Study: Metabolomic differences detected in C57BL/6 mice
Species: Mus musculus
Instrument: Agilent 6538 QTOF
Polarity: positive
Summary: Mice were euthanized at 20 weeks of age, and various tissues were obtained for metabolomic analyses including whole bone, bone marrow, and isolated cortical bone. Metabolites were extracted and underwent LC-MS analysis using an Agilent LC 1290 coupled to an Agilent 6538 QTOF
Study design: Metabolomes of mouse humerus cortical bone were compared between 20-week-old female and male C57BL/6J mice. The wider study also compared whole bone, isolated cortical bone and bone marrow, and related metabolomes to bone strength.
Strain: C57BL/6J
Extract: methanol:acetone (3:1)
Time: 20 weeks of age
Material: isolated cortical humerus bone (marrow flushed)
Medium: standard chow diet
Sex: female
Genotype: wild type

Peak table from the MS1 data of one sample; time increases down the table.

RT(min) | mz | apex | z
2.07 | 498.891 | 2.2e3 | -
2.07 | 618.939 | 2.2e3 | -
2.07 | 981.485 | 2.0e3 | -
2.07 | 927.624 | 1.7e3 | -
2.07 | 887.584 | 1.6e3 | -
2.07 | 268.958 | 1.4e3 | -
2.07 | 881.609 | 1.3e3 | -
2.10 | 597.302 | 8.0e3 | 1
2.10 | 410.248 | 7.3e3 | -
2.10 | 956.639 | 7.2e3 | 1
2.10 | 928.606 | 7.2e3 | -
2.10 | 991.570 | 2.6e3 | -
2.10 | 333.328 | 2.4e3 | -
2.10 | 338.983 | 2.3e3 | -
2.10 | 635.926 | 2.3e3 | -
2.10 | 360.357 | 2.1e3 | -
2.10 | 477.971 | 1.9e3 | -
2.10 | 847.858 | 1.7e3 | -
2.10 | 429.372 | 1.5e3 | -
2.10 | 450.282 | 1.4e3 | -
2.12 | 304.292 | 8.5e3 | -
2.12 | 588.521 | 4.0e3 | -
2.12 | 200.970 | 3.7e3 | -
2.12 | 439.936 | 3.0e3 | -
2.12 | 362.924 | 2.8e3 | -
2.12 | 185.958 | 2.6e3 | -
2.12 | 475.298 | 2.3e3 | -
2.12 | 566.880 | 1.7e3 | -
2.12 | 281.979 | 1.7e3 | -
2.12 | 950.540 | 1.6e3 | -
2.14 | 335.159 | 2.3e3 | -
2.14 | 370.362 | 2.0e3 | -
2.14 | 128.140 | 1.7e3 | -
2.14 | 285.329 | 1.6e3 | -
2.14 | 711.878 | 1.5e3 | -
2.14 | 308.951 | 1.5e3 | -
2.14 | 205.123 | 1.4e3 | -
2.16 | 332.325 | 8.6e3 | -
2.16 | 371.943 | 8.2e3 | -
2.16 | 523.262 | 6.2e3 | -
2.16 | 588.529 | 4.2e3 | -
2.16 | 377.207 | 2.8e3 | -
2.16 | 243.285 | 2.6e3 | -
2.16 | 225.029 | 2.5e3 | -
2.16 | 592.899 | 2.4e3 | -
2.16 | 575.908 | 2.3e3 | -
2.16 | 822.636 | 2.2e3 | -
2.16 | 165.009 | 2.1e3 | -
2.16 | 446.276 | 1.9e3 | -
2.16 | 643.888 | 1.9e3 | -
2.16 | 883.585 | 1.8e3 | -
2.16 | 848.645 | 1.7e3 | -
2.16 | 630.614 | 1.6e3 | -
2.16 | 508.280 | 1.4e3 | -
2.19 | 270.311 | 5.8e3 | -
2.19 | 672.618 | 4.8e3 | 1
2.19 | 671.608 | 4.5e3 | -
2.19 | 850.662 | 4.0e3 | 1
2.19 | 428.364 | 2.7e3 | -
2.19 | 342.334 | 2.5e3 | -
2.19 | 507.919 | 2.3e3 | -
2.19 | 660.881 | 2.1e3 | -
2.19 | 296.205 | 2.1e3 | -
2.19 | 508.915 | 1.8e3 | -
2.19 | 589.525 | 1.7e3 | -
2.19 | 126.969 | 1.4e3 | -
2.19 | 524.273 | 1.3e3 | -
2.21 | 463.274 | 7.8e3 | 2
2.21 | 668.592 | 6.1e3 | -
2.21 | 312.359 | 5.6e3 | 1
2.21 | 284.326 | 5.6e3 | -
2.21 | 340.387 | 5.0e3 | -
2.21 | 116.988 | 4.9e3 | -
2.21 | 957.526 | 2.9e3 | 1
2.21 | 677.868 | 2.3e3 | -
2.21 | 908.642 | 2.3e3 | -
2.21 | 331.204 | 1.9e3 | -
2.21 | 728.866 | 1.6e3 | -
2.23 | 324.241 | 9.2e3 | 1
2.23 | 560.489 | 8.4e3 | -
2.23 | 369.425 | 8.1e3 | -
2.23 | 453.786 | 6.6e3 | -
2.23 | 329.232 | 5.1e3 | -
2.23 | 328.910 | 4.6e3 | -
2.23 | 287.961 | 3.9e3 | -
2.23 | 456.918 | 3.5e3 | -
2.23 | 644.585 | 2.9e3 | -
2.23 | 282.271 | 2.9e3 | -
2.23 | 157.136 | 2.6e3 | -
2.23 | 668.853 | 2.2e3 | -
2.23 | 233.906 | 2.1e3 | -
2.23 | 974.514 | 2.0e3 | -
2.23 | 353.112 | 1.8e3 | -
2.23 | 429.365 | 1.4e3 | -
2.23 | 576.902 | 1.4e3 | -
2.23 | 189.968 | 1.4e3 | -
2.23 | 630.605 | 1.3e3 | -
2.26 | 303.959 | 5.2e3 | -
2.26 | 455.277 | 4.2e3 | -
2.26 | 388.935 | 3.9e3 | -
2.26 | 428.371 | 2.6e3 | -
2.26 | 609.888 | 2.3e3 | -
2.26 | 451.796 | 2.3e3 | -
2.26 | 787.802 | 2.2e3 | -
2.26 | 467.799 | 2.1e3 | -
2.26 | 421.232 | 1.8e3 | -
2.26 | 626.881 | 1.6e3 | -
2.26 | 250.900 | 1.4e3 | -
2.28 | 344.209 | 5.1e3 | -
2.28 | 473.911 | 2.4e3 | -
2.28 | 541.898 | 1.9e3 | -
2.28 | 518.342 | 1.8e3 | -
2.28 | 285.947 | 1.7e3 | -
2.28 | 165.135 | 1.7e3 | -
2.28 | 374.012 | 1.7e3 | -
2.28 | 563.878 | 1.3e3 | -
2.30 | 233.061 | 1.0e4 | -
2.30 | 232.149 | 7.9e3 | -
2.30 | 359.229 | 5.2e3 | -
2.30 | 200.231 | 4.9e3 | -
2.30 | 745.855 | 1.9e3 | -
2.30 | 314.187 | 1.8e3 | -
2.30 | 1035.594 | 1.6e3 | -
2.30 | 694.861 | 1.6e3 | -
2.32 | 529.294 | 4.8e3 | 2
2.32 | 321.123 | 4.2e3 | -
2.32 | 991.605 | 3.6e3 | 1
2.32 | 561.494 | 3.3e3 | -
2.32 | 517.218 | 3.3e3 | -
2.32 | 524.911 | 3.2e3 | -
2.32 | 240.963 | 2.4e3 | -
2.32 | 402.354 | 2.0e3 | -
2.32 | 269.951 | 1.7e3 | -
2.32 | 330.192 | 1.7e3 | -
2.32 | 410.917 | 1.4e3 | -
2.32 | 658.603 | 1.3e3 | -
2.35 | 170.078 | 7.4e3 | -
2.35 | 511.830 | 5.8e3 | 2
2.35 | 507.802 | 5.4e3 | -
2.35 | 228.265 | 3.3e3 | -
2.35 | 119.123 | 3.2e3 | -
2.35 | 216.059 | 3.1e3 | -
2.35 | 573.824 | 2.1e3 | -
2.35 | 252.224 | 1.9e3 | -
2.35 | 318.884 | 1.9e3 | -
2.35 | 379.188 | 1.8e3 | -
2.35 | 219.173 | 1.7e3 | -
2.35 | 259.086 | 1.6e3 | -
2.37 | 641.331 | 4.5e3 | -
2.37 | 286.305 | 4.3e3 | -
2.37 | 567.294 | 2.5e3 | -
2.37 | 402.347 | 2.2e3 | -
2.37 | 497.315 | 2.0e3 | -
2.37 | 1000.668 | 1.6e3 | -
2.37 | 813.842 | 1.6e3 | -
2.37 | 500.415 | 1.5e3 | -
2.37 | 109.081 | 1.3e3 | -
2.39 | 344.222 | 9.4e3 | -
2.39 | 947.576 | 7.8e3 | 1
2.39 | 121.102 | 7.4e3 | -
2.39 | 396.904 | 6.3e3 | -
2.39 | 515.882 | 4.0e3 | -
2.39 | 510.336 | 3.4e3 | 2
2.39 | 386.873 | 1.3e3 | -
2.41 | 328.917 | 6.9e3 | -
2.41 | 154.082 | 6.6e3 | -
2.41 | 489.813 | 5.5e3 | 2
2.41 | 753.826 | 4.8e3 | -
2.41 | 311.923 | 4.4e3 | -
2.41 | 430.382 | 4.3e3 | -
2.41 | 668.844 | 4.2e3 | -
2.41 | 821.808 | 3.5e3 | -
2.41 | 957.780 | 2.8e3 | -
2.41 | 352.185 | 2.8e3 | -
2.41 | 467.287 | 2.8e3 | -
2.41 | 551.804 | 2.3e3 | -
2.41 | 991.772 | 2.2e3 | -
2.41 | 167.152 | 1.9e3 | -
2.41 | 518.841 | 1.9e3 | -
2.41 | 1212.715 | 1.8e3 | -
2.41 | 880.609 | 1.7e3 | -
2.41 | 1195.726 | 1.4e3 | -
2.41 | 899.819 | 1.4e3 | -
2.44 | 617.850 | 6.2e3 | -
2.44 | 702.822 | 5.4e3 | -
2.44 | 685.833 | 5.4e3 | -
2.44 | 400.334 | 4.6e3 | -
2.44 | 838.804 | 4.5e3 | -
2.44 | 906.787 | 3.6e3 | -
2.44 | 428.371 | 2.8e3 | -
2.44 | 991.759 | 2.7e3 | -
2.44 | 1008.757 | 2.7e3 | -
2.44 | 1001.550 | 2.0e3 | -
2.44 | 113.105 | 1.8e3 | -
2.44 | 539.836 | 1.7e3 | -
2.44 | 1280.697 | 1.5e3 | -
2.44 | 1297.694 | 1.4e3 | -
2.44 | 645.592 | 1.3e3 | -
2.44 | 865.836 | 1.3e3 | -
2.46 | 345.902 | 1.0e4 | -
2.46 | 192.941 | 9.7e3 | -
2.46 | 175.952 | 9.3e3 | -
2.46 | 315.156 | 8.6e3 | 1
2.46 | 486.762 | 7.9e3 | 2
2.46 | 413.891 | 7.8e3 | -
2.46 | 566.855 | 7.2e3 | -
2.46 | 549.861 | 6.5e3 | -
2.46 | 634.839 | 6.5e3 | -
2.46 | 277.917 | 6.0e3 | -
2.46 | 498.868 | 5.5e3 | -
2.46 | 651.828 | 5.4e3 | -
2.46 | 369.419 | 5.1e3 | -
2.46 | 770.812 | 4.8e3 | -
2.46 | 430.880 | 4.7e3 | -
2.46 | 855.792 | 4.5e3 | -
2.46 | 451.803 | 4.1e3 | -
2.46 | 940.770 | 3.7e3 | -
2.46 | 872.789 | 3.5e3 | -
2.46 | 889.792 | 3.4e3 | -
2.46 | 974.773 | 3.1e3 | -
2.46 | 196.128 | 2.7e3 | -
2.46 | 1093.733 | 2.7e3 | -
2.46 | 426.351 | 2.6e3 | -
2.46 | 455.782 | 2.2e3 | -
2.46 | 607.820 | 1.6e3 | -
2.46 | 1246.702 | 1.6e3 | -
2.46 | 1075.731 | 1.3e3 | -
2.48 | 481.879 | 8.8e3 | -
2.48 | 462.264 | 5.6e3 | 2
2.48 | 901.538 | 5.4e3 | 1
2.48 | 551.305 | 5.3e3 | -
2.48 | 923.780 | 3.7e3 | -
2.48 | 1076.739 | 2.3e3 | -
2.48 | 1025.764 | 2.1e3 | -
2.48 | 128.140 | 1.9e3 | -
2.48 | 1144.725 | 1.8e3 | -
2.48 | 650.816 | 1.8e3 | -
2.48 | 429.862 | 1.8e3 | -
2.48 | 168.097 | 1.7e3 | -
2.48 | 189.067 | 1.7e3 | -
2.51 | 176.150 | 2.6e3 | -
2.51 | 301.140 | 2.5e3 | -
2.51 | 213.144 | 2.4e3 | -
2.51 | 718.798 | 2.4e3 | -
2.51 | 487.829 | 2.3e3 | -
2.51 | 701.808 | 2.3e3 | -
2.51 | 276.904 | 2.0e3 | -
2.51 | 505.320 | 2.0e3 | -
2.51 | 452.299 | 1.8e3 | -
2.51 | 1314.685 | 1.3e3 | -
2.53 | 464.885 | 8.3e3 | -
2.53 | 532.877 | 5.8e3 | -
2.53 | 282.277 | 4.3e3 | -
2.53 | 668.583 | 3.8e3 | -
2.53 | 633.823 | 2.4e3 | -
2.53 | 786.787 | 2.3e3 | -
2.53 | 157.140 | 2.3e3 | -
2.53 | 1059.755 | 2.2e3 | -
2.53 | 345.223 | 1.9e3 | -
2.53 | 439.149 | 1.8e3 | -
2.53 | 244.186 | 1.5e3 | -
2.53 | 561.502 | 1.5e3 | -
2.55 | 184.089 | 7.8e3 | -
2.55 | 600.860 | 5.8e3 | -
2.55 | 379.913 | 4.7e3 | -
2.55 | 736.831 | 3.7e3 | -
2.55 | 297.974 | 3.1e3 | -
2.55 | 319.953 | 2.9e3 | -
2.55 | 480.864 | 2.5e3 | -
2.55 | 565.837 | 1.9e3 | -
2.55 | 468.295 | 1.8e3 | -
2.55 | 344.887 | 1.6e3 | -
2.55 | 133.956 | 1.6e3 | -
2.55 | 1058.726 | 1.4e3 | -
2.55 | 675.805 | 1.4e3 | -
2.57 | 242.283 | 7.7e3 | -
2.57 | 259.909 | 7.1e3 | -
2.57 | 447.894 | 6.6e3 | -
2.57 | 151.121 | 4.0e3 | -
2.57 | 170.114 | 3.7e3 | -
2.57 | 872.806 | 3.3e3 | -
2.57 | 804.819 | 3.2e3 | -
2.57 | 548.850 | 2.5e3 | -
2.57 | 769.798 | 2.4e3 | -
2.57 | 117.109 | 2.2e3 | -
2.57 | 518.833 | 2.0e3 | -
2.57 | 667.828 | 2.0e3 | -
2.57 | 343.126 | 1.9e3 | -
2.57 | 922.762 | 1.8e3 | -
2.57 | 642.847 | 1.6e3 | -
2.57 | 990.748 | 1.5e3 | -
2.57 | 523.915 | 1.3e3 | -
2.60 | 539.262 | 7.6e3 | -
2.60 | 282.271 | 6.7e3 | 1
2.60 | 453.164 | 4.6e3 | -
2.60 | 583.873 | 4.5e3 | -
2.60 | 532.355 | 3.4e3 | -
2.60 | 651.855 | 3.4e3 | -
2.60 | 540.345 | 3.3e3 | -
2.60 | 1022.619 | 3.3e3 | 1
2.60 | 157.136 | 3.1e3 | -
2.60 | 387.941 | 2.9e3 | -
2.60 | 533.840 | 2.6e3 | -
2.60 | 752.814 | 2.4e3 | -
2.60 | 888.786 | 2.1e3 | -
2.60 | 395.886 | 1.9e3 | -
2.60 | 590.835 | 1.9e3 | -
2.60 | 412.872 | 1.8e3 | -
2.60 | 616.830 | 1.7e3 | -
2.60 | 820.792 | 1.6e3 | -
2.60 | 973.758 | 1.5e3 | -
2.62 | 515.282 | 6.6e3 | -
2.62 | 430.908 | 5.4e3 | -
2.62 | 200.950 | 5.0e3 | -
2.62 | 362.924 | 4.8e3 | -
2.62 | 302.965 | 4.7e3 | -
2.62 | 515.882 | 4.6e3 | -
2.62 | 505.797 | 4.5e3 | -
2.62 | 719.843 | 3.5e3 | -
2.62 | 304.292 | 3.2e3 | -
2.62 | 504.820 | 3.2e3 | -
2.62 | 463.873 | 3.0e3 | -
2.62 | 294.932 | 3.0e3 | -
2.62 | 923.800 | 2.5e3 | -
2.62 | 972.634 | 2.5e3 | -
2.62 | 489.298 | 2.3e3 | -
2.62 | 573.840 | 2.3e3 | -
2.62 | 1007.573 | 2.2e3 | -
2.62 | 461.188 | 2.2e3 | -
2.62 | 296.289 | 2.2e3 | -
2.62 | 735.821 | 2.0e3 | -
2.62 | 421.896 | 1.9e3 | -
2.62 | 599.846 | 1.9e3 | -
2.62 | 684.822 | 1.9e3 | -
2.62 | 616.839 | 1.8e3 | -
2.62 | 415.186 | 1.8e3 | -
2.62 | 318.940 | 1.5e3 | -
2.64 | 516.261 | 6.9e3 | -
2.64 | 389.250 | 6.4e3 | 1
2.64 | 216.918 | 5.1e3 | -
2.64 | 198.125 | 4.6e3 | -
2.64 | 573.315 | 4.2e3 | -
2.64 | 146.115 | 3.0e3 | -
2.64 | 174.934 | 2.7e3 | -
2.64 | 240.230 | 2.6e3 | -
2.64 | 370.951 | 2.5e3 | -
2.64 | 178.117 | 2.5e3 | -
2.64 | 336.925 | 2.4e3 | -
2.64 | 555.232 | 2.4e3 | -
2.64 | 229.149 | 2.2e3 | -
2.64 | 213.139 | 1.9e3 | -
2.64 | 256.957 | 1.8e3 | -
2.64 | 232.891 | 1.7e3 | -
2.64 | 428.364 | 1.7e3 | -
2.64 | 709.819 | 1.3e3 | -
2.66 | 172.130 | 7.5e3 | -
2.66 | 456.762 | 6.8e3 | 2
2.66 | 453.157 | 4.8e3 | -
2.66 | 106.948 | 3.9e3 | -
2.66 | 254.244 | 2.6e3 | -
2.66 | 474.934 | 2.5e3 | -
2.66 | 464.248 | 2.4e3 | -
2.66 | 135.102 | 2.4e3 | -
2.66 | 378.897 | 2.0e3 | -
2.66 | 310.303 | 1.5e3 | -
2.66 | 338.337 | 1.4e3 | -
2.66 | 506.924 | 1.4e3 | -
2.69 | 226.152 | 8.7e3 | 1
2.69 | 473.813 | 8.4e3 | 2
2.69 | 194.161 | 4.5e3 | -
2.69 | 905.511 | 4.3e3 | 1
2.69 | 492.264 | 3.9e3 | 2
2.69 | 132.099 | 3.4e3 | -
2.69 | 149.110 | 2.6e3 | -
2.69 | 438.937 | 2.2e3 | -
2.69 | 202.175 | 2.0e3 | -
2.69 | 258.896 | 1.9e3 | -
2.69 | 200.064 | 1.8e3 | -
2.69 | 519.324 | 1.7e3 | -
2.69 | 924.637 | 1.7e3 | -
2.71 | 407.014 | 7.3e3 | -
2.71 | 332.953 | 6.4e3 | -
2.71 | 151.126 | 3.7e3 | -
2.71 | 208.147 | 2.3e3 | -
2.71 | 537.930 | 2.2e3 | -
2.71 | 581.304 | 2.2e3 | -
2.71 | 422.982 | 1.8e3 | -
2.73 | 449.021 | 5.9e3 | -
2.73 | 444.969 | 2.5e3 | -
2.73 | 539.052 | 2.3e3 | -
2.73 | 471.069 | 2.1e3 | -
2.73 | 605.918 | 1.9e3 | -
2.73 | 180.133 | 1.7e3 | -
2.73 | 687.573 | 1.6e3 | -
2.73 | 168.097 | 1.5e3 | -
2.75 | 361.005 | 3.3e3 | -
2.75 | 157.136 | 3.0e3 | -
2.75 | 297.974 | 2.2e3 | -
2.75 | 127.118 | 2.2e3 | -
2.75 | 520.498 | 1.8e3 | -
